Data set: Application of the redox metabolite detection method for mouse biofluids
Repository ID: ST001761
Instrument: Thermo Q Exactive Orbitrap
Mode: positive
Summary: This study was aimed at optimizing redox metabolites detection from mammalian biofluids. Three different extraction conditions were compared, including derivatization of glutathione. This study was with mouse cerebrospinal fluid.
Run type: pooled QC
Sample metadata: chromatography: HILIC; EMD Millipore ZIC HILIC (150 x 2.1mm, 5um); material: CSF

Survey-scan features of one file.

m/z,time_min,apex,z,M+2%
795.724,4.93,1.9e4,-,-
326.146,4.93,1.8e4,-,-
449.293,4.95,3.0e4,-,-
175.111,4.95,2.7e4,-,-
305.303,4.95,2.7e4,-,-
369.351,4.95,2.4e4,-,-
170.117,4.95,2.2e4,-,-
410.186,4.95,2.1e4,-,-
288.253,4.95,2.0e4,-,-
445.977,4.95,2.0e4,-,-
238.180,4.95,1.9e4,-,-
131.107,4.95,1.6e4,-,-
300.201,4.95,1.5e4,-,-
278.247,4.98,2.1e4,-,-
229.199,4.98,1.8e4,-,-
200.172,4.98,1.8e4,-,-
213.185,5.00,2.2e4,-,-
404.308,5.00,1.7e4,-,-
195.138,5.03,2.0e4,-,-
262.165,5.03,1.6e4,-,-
124.039,5.05,2.9e4,-,-
229.086,5.05,2.6e4,-,-
91.054,5.05,2.4e4,-,-
477.397,5.05,2.3e4,-,-
405.299,5.05,2.2e4,-,-
212.149,5.05,2.1e4,-,-
137.096,5.05,2.0e4,-,-
370.431,5.05,2.0e4,-,-
103.956,5.05,1.7e4,-,-
136.076,5.08,3.2e4,-,-
167.091,5.08,2.3e4,-,-
193.159,5.08,2.3e4,-,-
90.091,5.08,2.1e4,-,-
120.089,5.08,2.0e4,-,-
166.134,5.08,1.9e4,-,-
277.179,5.10,2.1e4,-,-
361.221,5.10,1.9e4,-,-
752.512,5.10,1.7e4,-,-
319.078,5.10,1.6e4,-,-
493.407,5.15,3.3e4,-,-
